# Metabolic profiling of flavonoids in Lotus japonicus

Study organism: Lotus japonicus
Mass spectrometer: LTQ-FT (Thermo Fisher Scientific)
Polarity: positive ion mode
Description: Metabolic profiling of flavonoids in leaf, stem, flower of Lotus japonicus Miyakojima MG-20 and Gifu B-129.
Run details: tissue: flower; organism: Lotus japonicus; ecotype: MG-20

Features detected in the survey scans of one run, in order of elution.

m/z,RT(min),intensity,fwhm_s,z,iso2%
298.0825,33.03,3.0e4,11,-,-
603.1325,33.03,2.3e4,21,-,-
633.1219,33.03,2.2e4,14,-,-
467.1163,33.03,2.1e4,12,-,-
290.5732,33.03,2.0e4,9,-,-
680.2330,33.03,1.9e4,12,-,-
462.1610,33.03,1.7e4,12,-,-
607.1318,33.03,1.4e4,11,2,-
681.2772,33.03,1.1e4,21,-,-
694.9849,33.03,1.1e4,16,-,-
1101.6257,33.03,7.4e3,98,-,-
609.2597,33.03,7.0e3,19,-,-
1124.7836,33.03,5.3e3,26,-,-
433.1133,33.07,3.9e4,14,-,-
1203.4399,33.07,3.7e4,16,1,29
904.2113,33.07,2.8e4,11,2,-
1175.3100,33.07,2.5e4,11,-,-
617.1349,33.07,2.3e4,16,-,-
727.2091,33.07,2.2e4,11,-,-
757.2198,33.07,2.1e4,14,-,-
1243.2417,33.07,2.0e4,16,1,-
1206.3514,33.07,1.9e4,9,-,-
1189.3255,33.07,1.8e4,14,-,-
280.9219,33.07,9.2e3,166,-,-
229.1410,33.07,7.0e3,33,-,-
281.1674,33.07,6.0e3,41,-,-
605.6545,33.10,2.4e4,14,2,-
1208.2972,33.10,2.3e4,9,2,-
1201.7913,33.10,2.0e4,11,-,-
308.5745,33.10,1.7e4,16,-,-
595.2014,33.10,9.6e3,16,-,-
598.6465,33.10,9.1e3,11,-,-
610.2690,33.10,8.3e3,14,-,-
405.4619,33.10,8.3e3,21,-,-
207.1589,33.10,6.9e3,57,-,-
367.2338,33.10,6.0e3,57,-,-
376.0298,33.10,4.9e3,21,-,-
379.0387,33.14,2.5e4,95,-,-
512.3434,33.14,2.1e4,9,-,-
322.1308,33.14,1.3e4,9,-,-
605.6447,33.14,1.1e4,11,-,-
358.0868,33.14,1.0e4,14,-,-
391.2845,33.18,9.5e3,34,-,-
308.5712,33.18,9.3e3,14,-,-
267.2349,33.18,5.4e3,15,-,-
536.2277,33.22,4.1e4,12,-,-
607.2026,33.22,2.0e4,15,-,-
642.2398,33.22,1.9e4,12,-,-
562.8357,33.22,1.8e4,220,-,-
1001.3510,33.22,1.2e4,15,-,-
1123.7801,33.22,7.1e3,36,-,-
374.5612,33.26,2.3e4,164,-,-
378.0290,33.26,1.7e4,15,-,-
647.1954,33.26,1.7e4,22,-,-
610.2715,33.26,1.1e4,31,-,-
375.2305,33.26,6.6e3,13,-,-
374.5487,33.26,6.3e3,18,-,-
559.3514,33.26,5.7e3,45,-,-
405.2036,33.30,1.1e4,31,2,-
224.1855,33.30,9.5e3,38,-,-
252.0866,33.35,3.9e4,14,-,-
786.2825,33.35,3.1e4,14,-,-
584.2819,33.35,2.5e4,15,-,-
287.0697,33.35,2.4e4,12,-,-
589.1921,33.35,2.3e4,14,-,-
1146.7549,33.35,2.2e4,15,-,-
810.8956,33.35,2.0e4,159,-,-
791.2365,33.35,1.7e4,12,-,-
405.2082,33.35,1.6e4,115,2,-
304.6381,33.35,1.1e4,131,-,-
563.3457,33.35,9.7e3,87,-,-
1119.6835,33.35,9.6e3,36,-,-
811.3957,33.35,8.9e3,64,-,-
1139.6095,33.35,6.7e3,22,-,-
367.2378,33.35,6.3e3,69,-,-
236.1838,33.35,5.6e3,22,-,-
562.3611,33.35,4.5e3,45,-,-
304.6408,33.39,2.1e4,38,2,-
540.9472,33.39,1.1e4,32,-,-
570.8280,33.39,7.9e3,22,-,-
569.8281,33.39,5.7e3,31,-,-
1102.6312,33.39,4.4e3,31,-,-
203.0939,33.39,4.3e3,79,-,-
709.2340,33.45,2.8e4,47,1,-
756.3227,33.45,2.5e4,32,1,-
405.4541,33.45,9.8e3,22,-,-
381.0356,33.45,8.5e3,28,-,-
818.4126,33.51,1.1e4,45,-,-
249.2034,33.51,8.4e3,17,-,-
484.0765,33.55,3.4e4,14,-,-
727.2448,33.55,1.4e4,38,-,-
967.1543,33.55,1.2e4,9,-,-
267.2359,33.55,9.4e3,33,-,-
375.2264,33.55,5.1e3,36,-,-
270.1384,33.55,4.0e3,19,-,-
1073.3772,33.59,4.3e4,15,1,-
1180.7212,33.59,3.1e4,9,-,-
475.5912,33.59,3.1e4,12,2,-
475.5853,33.59,1.6e4,9,-,-
682.1984,33.59,1.5e4,34,-,-
503.0589,33.59,1.5e4,9,-,-
551.3434,33.59,6.8e3,113,-,-
294.2640,33.63,2.7e4,54,-,-
1263.1992,33.63,2.6e4,9,1,-
542.2597,33.63,1.5e4,12,-,-
224.1857,33.63,1.2e4,29,-,-
405.2101,33.63,1.1e4,15,-,-
465.0781,33.63,6.9e3,12,-,-
484.0685,33.63,5.0e3,9,-,-
213.7251,33.67,9.8e3,23,-,-
317.0620,33.67,4.5e3,21,-,-
317.0658,33.70,2.9e4,12,-,-
331.5775,33.70,1.4e4,7,-,-
272.1913,33.70,1.2e4,22,-,-
1159.1865,33.70,1.2e4,9,-,-
855.2556,33.70,1.1e4,12,-,-
609.2588,33.70,6.8e3,28,-,-
305.1440,33.78,6.6e3,41,-,-
1244.2476,33.82,3.4e4,16,-,-
479.1188,33.82,2.4e4,25,-,-
605.6447,33.82,2.0e4,16,2,-
741.2246,33.82,1.6e4,14,-,-
625.1769,33.82,1.6e4,14,-,-
816.9864,33.82,1.5e4,25,-,-
595.1225,33.82,1.4e4,11,-,-
465.0937,33.82,1.0e4,18,-,-
308.5718,33.82,1.0e4,28,-,-
281.1716,33.82,9.3e3,40,-,-
391.2844,33.82,8.5e3,70,-,-
213.7240,33.82,6.3e3,25,-,-
1189.3257,33.86,2.8e4,14,-,-
320.5835,33.86,2.6e4,25,2,-
298.5850,33.86,1.6e4,14,-,-
934.2224,33.86,1.4e4,16,-,-
551.8545,33.86,1.1e4,23,-,-
321.0840,33.86,9.3e3,16,-,-
380.0278,33.86,9.2e3,28,-,-
403.7669,33.86,9.2e3,11,-,-
1257.2599,33.86,6.1e3,11,-,-
235.1805,33.89,4.1e4,83,1,-
1227.2812,33.89,3.0e4,16,-,-
379.0386,33.89,2.5e4,37,-,-
1231.8040,33.89,1.9e4,14,-,-
770.3378,33.89,1.3e4,28,-,-
641.1481,33.89,1.3e4,21,-,-
213.7257,33.89,1.2e4,16,-,-
403.7760,33.89,1.0e4,11,-,-
605.6545,33.93,4.2e4,20,2,-
1243.2444,33.93,3.6e4,16,-,-
260.1129,33.93,2.1e4,44,-,-
814.9887,33.93,1.7e4,21,-,-
455.6102,33.93,7.4e3,9,-,-
595.4274,33.93,7.1e3,14,-,-
229.1409,33.93,6.9e3,25,-,-
1203.4396,33.97,3.2e4,20,1,-
297.5890,33.97,2.0e4,21,-,-
1107.9969,33.97,1.3e4,37,-,-
814.2255,33.97,7.8e3,11,-,-
403.7710,33.97,7.8e3,14,-,-
281.1696,33.97,6.6e3,25,-,-
595.2078,33.97,6.2e3,33,-,-
835.2272,34.01,2.7e4,14,-,-
807.2377,34.01,2.5e4,9,-,-
633.1220,34.01,2.1e4,18,-,-
308.5746,34.01,1.7e4,21,-,-
622.1265,34.01,1.3e4,14,-,-
641.2076,34.01,9.8e3,19,-,-
280.9168,34.01,6.6e3,69,-,-
1109.6634,34.05,2.2e4,47,-,-
374.8993,34.05,1.5e4,84,-,-
280.9196,34.05,1.0e4,132,-,-
405.4616,34.05,9.0e3,42,-,-
405.4539,34.05,7.7e3,40,-,-
367.2309,34.05,6.1e3,66,-,-
603.2334,34.08,1.9e4,12,-,-
224.7347,34.08,4.7e3,52,-,-
671.1825,34.13,2.0e4,10,-,-
495.1137,34.13,1.2e4,12,-,-
250.2095,34.13,1.1e4,14,-,-
224.1856,34.13,9.0e3,14,-,-
865.2383,34.17,2.1e4,10,-,-
824.3730,34.21,1.7e4,12,-,-
399.1611,34.21,1.6e4,14,-,-
312.5868,34.21,1.1e4,12,-,-
367.2367,34.21,5.4e3,14,-,-
1241.3176,34.25,3.1e4,12,-,-
260.1130,34.25,1.9e4,29,-,-
586.2536,34.25,1.6e4,14,-,-
613.3215,34.25,1.3e4,33,-,-
1108.4991,34.25,9.7e3,16,-,-
551.3355,34.25,5.3e3,102,-,-
1124.7801,34.25,4.9e3,17,-,-
374.5501,34.25,3.7e3,19,-,-
298.0827,34.29,3.6e4,14,2,-
449.1016,34.29,2.9e4,7,-,-
1123.7408,34.29,1.5e4,51,-,-
370.6129,34.29,1.4e4,12,-,-
1214.2953,34.29,1.3e4,12,-,-
731.1392,34.29,9.8e3,14,-,-
594.6643,34.29,9.5e3,14,-,-
605.6443,34.29,8.9e3,16,-,-
455.8623,34.29,7.9e3,14,-,-
370.6089,34.29,7.0e3,12,-,-
1103.2166,34.29,5.5e3,22,-,-
1208.2983,34.32,4.2e4,12,2,-
266.2326,34.32,4.1e4,11,1,-
374.5649,34.32,2.4e4,63,3,-
1243.2424,34.32,2.1e4,17,-,-
887.2816,34.32,2.0e4,9,-,-
378.0288,34.32,1.9e4,12,-,-
814.9893,34.32,1.6e4,19,-,-
297.5893,34.32,1.4e4,14,-,-
609.1820,34.32,1.3e4,14,-,-
224.5539,34.32,1.1e4,12,-,-
1189.2793,34.32,1.0e4,16,-,-
563.3468,34.32,8.5e3,47,-,-
1139.6071,34.32,7.7e3,33,-,-
421.6283,34.32,7.0e3,16,-,-
1125.6125,34.32,6.6e3,17,-,-
224.5523,34.32,6.5e3,14,-,-
1123.5387,34.32,5.4e3,45,-,-
635.2343,34.36,1.9e4,11,-,-
515.1737,34.40,4.3e4,14,-,-
378.6000,34.40,1.7e4,16,-,-
367.2290,34.40,7.5e3,36,-,-
203.0945,34.40,6.5e3,84,-,-
1123.7967,34.40,6.2e3,67,-,-
277.1396,34.40,5.9e3,27,-,-
1097.2390,34.44,2.1e4,10,-,-
304.6410,34.44,2.0e4,45,-,-
1103.6627,34.44,9.4e3,35,-,-
597.1456,34.48,3.1e4,10,-,-
503.0798,34.48,2.7e4,10,-,-
481.0904,34.48,1.8e4,23,-,-
266.2327,34.52,4.1e4,30,-,-
411.1401,34.52,3.4e4,13,-,-
1019.4143,34.52,1.4e4,10,-,-
433.1221,34.52,1.3e4,10,-,-
428.1668,34.52,1.3e4,10,-,-
240.5490,34.52,9.1e3,14,-,-
1147.7561,34.52,8.2e3,35,-,-
281.1713,34.52,7.0e3,52,-,-
562.8437,34.57,3.3e4,380,-,-
294.2640,34.57,2.2e4,61,-,-
561.8583,34.57,8.7e3,223,-,-
569.8270,34.57,5.4e3,10,-,-
304.6407,34.61,1.8e4,13,-,-
955.2495,34.61,1.2e4,11,-,-
380.0272,34.61,8.4e3,66,-,-
224.1857,34.67,1.0e4,49,-,-
236.1840,34.67,7.5e3,35,-,-
207.1591,34.67,7.2e3,28,-,-
283.0767,34.67,6.7e3,13,-,-
282.5761,34.71,3.1e4,16,2,-
1173.4288,34.71,2.2e4,11,1,-
433.1130,34.71,1.5e4,16,-,-
818.4134,34.71,1.4e4,13,2,-
272.1914,34.71,1.1e4,7,-,-
405.4545,34.71,6.5e3,26,-,-
810.3754,34.71,6.5e3,40,-,-
912.7108,34.75,2.5e4,12,-,-
743.2156,34.75,9.6e3,17,-,-
1115.4928,34.79,2.1e4,19,2,-
316.5711,34.79,2.1e4,17,-,-
203.7200,34.79,1.8e4,17,-,-
1221.3145,34.79,1.6e4,17,-,-
655.1252,34.79,1.6e4,12,-,-
316.5686,34.79,1.3e4,24,-,-
612.1430,34.79,9.9e3,17,-,-
611.1200,34.79,6.8e3,19,-,-
305.1444,34.79,4.5e3,28,-,-
935.2117,34.83,3.3e4,17,2,-
649.1170,34.83,3.0e4,21,-,-
203.7219,34.83,2.9e4,17,-,-
382.0294,34.83,9.5e3,9,-,-
619.1715,34.83,8.3e3,14,-,-
250.2094,34.83,8.1e3,24,-,-
621.6398,34.83,7.3e3,14,-,-
375.2325,34.83,5.9e3,28,-,-
224.5529,34.83,5.3e3,12,-,-
896.2015,34.87,2.6e4,12,1,-
203.7193,34.87,2.1e4,14,-,-
621.6498,34.87,1.7e4,17,2,-
695.1136,34.87,1.6e4,14,-,-
611.1921,34.87,9.4e3,19,-,-
405.7084,34.87,7.3e3,68,-,-
211.0491,34.87,5.7e3,14,-,-
935.1773,34.87,3.6e3,12,-,-
630.1348,34.91,3.7e4,19,2,-
633.1294,34.91,3.2e4,24,1,-
203.7214,34.91,3.0e4,19,-,-
1275.2337,34.91,2.4e4,14,1,-
1259.2653,34.91,2.2e4,19,1,-
260.1128,34.91,2.1e4,28,-,-
1243.2442,34.91,1.9e4,17,1,-
306.0797,34.91,1.6e4,21,-,-
614.1693,34.91,1.4e4,17,-,-
366.0845,34.91,1.1e4,19,-,-
317.0739,34.91,8.7e3,14,-,-
641.1719,34.94,1.9e4,14,-,-
492.2443,34.94,1.8e4,10,-,-
1129.3406,34.94,1.8e4,10,-,-
786.3030,34.98,2.9e4,14,1,-
751.2662,34.98,2.7e4,10,-,-
556.2600,34.98,2.1e4,10,-,-
542.2085,34.98,1.5e4,12,-,-
911.2821,34.98,1.3e4,13,-,-
281.1708,34.98,7.6e3,79,-,-
1124.7978,34.98,3.7e3,29,-,-
521.2233,35.02,2.2e4,14,-,-
561.2158,35.02,1.6e4,13,-,-
791.2583,35.02,1.5e4,15,-,-
669.2442,35.07,3.7e4,14,1,-
967.3448,35.07,2.4e4,10,1,-
882.2244,35.07,1.1e4,42,-,-
433.1133,35.11,3.3e4,16,-,-
370.6084,35.11,1.8e4,16,-,-
837.3437,35.11,1.6e4,16,-,-
247.0756,35.11,8.7e3,11,-,-
1103.6623,35.11,7.8e3,18,-,-
405.7083,35.11,5.5e3,45,-,-
598.3435,35.16,2.2e4,11,-,-
473.1810,35.16,2.0e4,16,-,-
727.2450,35.16,1.3e4,43,-,-
224.1856,35.16,7.6e3,23,-,-
280.9235,35.16,7.2e3,26,-,-
709.2344,35.21,3.4e4,50,1,-
378.0304,35.21,2.5e4,28,-,-
1124.6117,35.21,1.6e4,16,-,-
207.1590,35.21,9.5e3,65,-,-
375.2345,35.21,5.9e3,40,-,-
270.1390,35.21,5.6e3,53,-,-
565.1557,35.28,3.1e4,23,-,-
711.1777,35.28,2.9e4,15,-,-
376.0331,35.28,2.4e4,23,-,-
570.8282,35.28,1.1e4,33,-,-
457.2410,35.28,1.0e4,22,-,-
561.8645,35.28,6.1e3,65,-,-
203.0952,35.28,6.0e3,105,-,-
810.3929,35.33,2.5e4,159,-,-
1003.3301,35.33,2.3e4,15,-,-
405.2082,35.33,1.8e4,73,-,-
1129.3412,35.33,1.6e4,15,-,-
381.0358,35.33,1.0e4,34,-,-
305.1425,35.33,9.2e3,161,-,-
1119.6824,35.33,8.2e3,39,-,-
498.1909,35.39,2.6e4,13,-,-
1141.6588,35.39,2.0e4,68,-,-
280.9198,35.39,1.1e4,154,-,-
563.3323,35.39,3.5e3,19,-,-
299.5991,35.45,3.7e4,11,-,-
1059.2971,35.45,1.7e4,14,-,-
569.8258,35.45,7.3e3,86,-,-
280.9165,35.45,7.2e3,133,-,-
1125.7479,35.45,4.7e3,36,-,-
581.1870,35.49,3.1e4,11,-,-
299.5964,35.49,1.8e4,11,-,-
997.4863,35.49,1.0e4,15,-,-
1163.3988,35.49,1.0e4,26,-,-
224.1853,35.49,8.8e3,23,-,-
375.2266,35.49,6.6e3,127,-,-
1123.7804,35.49,6.5e3,131,-,-
545.1996,35.53,2.6e4,10,-,-
269.1135,35.53,7.1e3,10,-,-
503.1765,35.53,5.5e3,13,-,-
503.1832,35.58,4.1e4,13,1,-
1063.3784,35.58,3.6e4,10,1,-
1129.4753,35.58,2.6e4,10,1,-
251.5958,35.58,2.1e4,10,-,-
294.2640,35.58,2.0e4,77,-,-
1163.5667,35.58,1.8e4,33,2,-
1256.5241,35.58,1.4e4,42,1,-
1071.0155,35.58,1.3e4,10,-,-
1103.6634,35.58,9.7e3,36,-,-
810.3719,35.58,5.4e3,23,-,-
203.0960,35.58,5.3e3,35,-,-
595.1665,35.62,4.2e4,17,-,-
703.1487,35.62,2.9e4,14,-,-
570.3254,35.62,1.9e4,64,-,-
340.5837,35.62,1.2e4,11,-,-
236.1839,35.62,7.2e3,46,-,-
681.1508,35.67,1.3e4,13,-,-
1163.8987,35.67,9.8e3,49,-,-
595.1539,35.67,6.5e3,11,-,-
1124.5224,35.67,3.1e3,49,-,-
379.0387,35.71,2.2e4,92,-,-
689.1834,35.71,1.9e4,19,-,-
295.1289,35.77,2.6e4,19,-,-
304.6409,35.77,2.5e4,115,2,-
1118.6812,35.77,1.4e4,131,1,52
610.2717,35.77,1.4e4,84,-,-
317.1108,35.77,1.0e4,14,-,-
281.1703,35.77,7.7e3,65,-,-
224.7347,35.77,6.7e3,22,-,-
551.8444,35.77,3.6e3,58,-,-
497.1996,35.83,3.4e4,16,-,-
457.2073,35.83,3.2e4,16,-,-
612.8195,35.83,2.1e4,78,-,-
611.2338,35.83,1.4e4,16,-,-
540.9473,35.83,1.3e4,71,-,-
